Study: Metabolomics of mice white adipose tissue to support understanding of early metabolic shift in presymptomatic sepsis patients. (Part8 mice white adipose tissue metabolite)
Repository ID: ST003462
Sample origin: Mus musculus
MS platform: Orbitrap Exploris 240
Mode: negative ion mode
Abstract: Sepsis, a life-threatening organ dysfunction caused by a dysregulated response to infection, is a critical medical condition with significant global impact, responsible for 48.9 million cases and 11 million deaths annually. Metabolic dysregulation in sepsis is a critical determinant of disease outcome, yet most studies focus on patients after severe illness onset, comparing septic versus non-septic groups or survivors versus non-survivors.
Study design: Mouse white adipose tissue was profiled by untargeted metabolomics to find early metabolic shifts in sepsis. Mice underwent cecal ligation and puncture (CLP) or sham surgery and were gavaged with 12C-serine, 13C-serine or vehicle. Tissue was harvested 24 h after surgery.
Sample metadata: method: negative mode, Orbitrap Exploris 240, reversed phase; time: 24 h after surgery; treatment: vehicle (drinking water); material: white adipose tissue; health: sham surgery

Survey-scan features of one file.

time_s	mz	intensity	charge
511	207.837	3.1e5	-
511	205.840	3.1e5	-
511	123.902	2.2e5	-
511	350.125	1.8e5	-
512	265.148	4.1e6	1
512	333.135	2.1e5	-
512	180.973	4.1e5	-
512	349.836	1.9e5	-
513	192.993	4.0e5	-
514	365.140	1.6e5	-
515	297.153	2.2e6	1
515	238.875	3.5e5	-
515	253.919	1.7e5	-
516	135.902	2.3e6	-
516	100.934	1.6e6	-
516	125.873	1.4e6	-
516	68.996	1.1e6	-
516	127.870	8.7e5	1
516	227.894	6.6e5	1
516	224.896	4.8e5	-
516	213.915	4.0e5	-
516	252.916	1.6e5	-
516	211.918	1.3e6	-
517	203.886	2.5e5	-
518	476.776	1.7e5	-
520	167.928	6.8e5	-
520	248.904	3.0e5	-
520	226.892	1.9e5	-
521	217.866	9.7e5	-
521	234.924	4.6e5	-
521	279.905	2.2e5	-
521	142.914	2.1e5	-
522	313.239	2.4e5	-
522	68.996	1.1e6	-
523	242.944	1.6e5	-
524	158.908	2.0e5	-
527	556.228	1.7e6	-
527	547.205	3.5e5	-
527	538.166	3.1e5	-
527	615.268	2.1e5	1
528	557.234	1.2e6	1
528	625.223	7.1e5	1
528	130.944	6.4e5	-
528	540.234	6.4e5	1
528	91.514	4.8e5	-
528	102.949	4.1e5	-
528	579.218	3.5e5	1
528	496.284	3.2e5	1
528	913.586	2.8e5	1
528	620.222	1.9e5	1
528	188.942	1.9e5	-
528	494.229	1.8e5	-
528	554.197	1.7e5	-
528	609.251	1.6e5	1
528	469.264	1.6e5	-
529	411.305	4.8e7	1
529	457.311	4.1e7	1
529	823.618	1.2e7	1
529	447.282	4.5e6	1
529	474.301	4.3e6	1
529	525.299	4.3e6	1
529	845.600	2.9e6	1
529	479.293	2.9e6	1
529	202.079	1.7e6	1
529	511.230	1.5e6	1
529	723.482	1.4e6	1
529	876.530	1.1e6	1
529	470.288	9.9e5	1
529	552.234	9.2e5	1
529	859.595	9.1e5	1
529	547.281	7.6e5	1
529	923.543	7.4e5	1
529	912.506	6.2e5	1
529	536.171	6.0e5	-
529	657.161	5.4e5	1
529	543.256	4.3e5	1
529	537.176	3.8e5	-
529	523.289	3.7e5	1
529	410.299	3.7e5	-
529	541.264	3.6e5	1
529	456.304	3.1e5	-
529	539.173	2.9e5	-
529	110.976	2.8e5	-
529	737.498	2.7e5	1
529	501.202	2.7e5	-
529	91.626	2.6e5	-
529	709.466	2.5e5	1
529	203.087	2.3e5	-
529	598.239	2.1e5	1
529	822.612	1.9e5	-
529	703.167	1.7e5	1
529	68.996	2.4e6	-
529	311.169	1.9e6	1
529	421.226	3.7e5	1
529	725.149	2.6e5	3
529	265.148	2.5e5	-
529	403.953	1.8e5	-
529	136.863	1.7e5	-
529	647.206	1.7e5	-
529	527.276	1.6e5	-
530	693.211	3.3e5	-
530	559.176	1.9e5	-
530	624.216	1.8e5	-
531	100.934	1.7e6	-
531	546.199	8.2e5	-
531	548.195	2.7e5	1
531	255.929	1.7e5	-
531	309.174	3.5e6	1
534	100.934	9.5e5	-
536	521.991	5.9e5	1
537	532.020	1.6e6	1
538	311.169	4.2e6	1
538	379.156	3.0e5	1
542	68.996	1.2e6	-
544	408.101	2.2e5	-
544	353.200	2.2e6	1
544	100.934	1.1e6	-
545	68.996	1.3e6	-
545	436.132	8.1e5	1
545	446.161	7.4e5	1
545	472.109	4.7e5	1
545	393.249	4.0e5	1
545	495.115	2.9e5	1
545	459.139	2.5e5	1
548	443.332	2.7e5	1
548	532.220	1.8e5	1
549	100.934	1.0e6	-
552	421.227	3.9e6	1
552	397.227	1.1e6	1
556	68.996	1.5e6	-
556	398.072	6.3e5	1
556	421.078	1.9e5	-
556	408.101	4.0e5	1
556	709.991	2.1e5	-
557	441.253	6.9e5	1
561	100.934	1.6e6	-
561	485.279	5.0e5	1
565	293.179	1.9e6	1
565	529.306	3.2e5	1
566	68.996	1.3e6	-
567	100.934	1.7e6	-
567	482.166	2.6e5	1
567	325.184	4.7e6	1
567	393.172	2.7e5	1
567	492.195	2.0e5	-
569	573.332	1.8e5	1
577	100.934	1.8e6	-
577	129.936	8.8e5	-
582	100.934	1.0e6	-
592	68.996	1.1e6	-
597	337.206	8.0e5	1
600	606.039	5.0e5	1
600	596.010	2.4e5	1
601	100.934	1.7e6	-
602	339.200	2.1e6	1
602	564.331	8.2e5	1
603	68.996	1.4e6	-
603	328.098	2.5e5	1
607	100.934	1.8e6	-
607	145.931	2.5e6	-
611	100.934	1.8e6	-
613	100.934	9.7e5	-
616	381.232	4.9e5	1
617	135.902	2.5e6	1
617	100.934	2.0e6	-
626	100.934	1.8e6	-
628	425.258	3.2e5	1
631	102.949	4.0e5	-
636	100.934	1.6e6	-
636	469.284	2.0e5	1
640	68.996	1.1e6	-
644	100.934	1.0e6	-
644	68.996	1.1e6	-
656	100.934	1.7e6	-
656	125.873	1.5e6	-
662	100.934	1.0e6	-
666	100.934	1.5e6	-
669	123.902	2.4e5	-
671	100.934	1.0e6	-
677	100.934	1.9e6	-
677	145.931	2.8e6	-
686	100.934	1.7e6	-
691	100.934	1.0e6	-
696	100.934	1.7e6	-
699	100.934	9.8e5	-
706	680.058	1.8e5	1
715	68.996	1.1e6	-
716	100.934	1.9e6	-
716	125.873	1.5e6	-
721	100.934	1.0e6	-
726	100.934	1.9e6	-
735	68.996	1.1e6	-
736	100.934	1.8e6	-
738	68.996	1.1e6	-
744	68.996	1.1e6	-
756	100.934	1.9e6	-
759	100.934	1.0e6	-
766	100.934	2.0e6	-
769	68.996	1.1e6	-
780	68.996	1.3e6	-
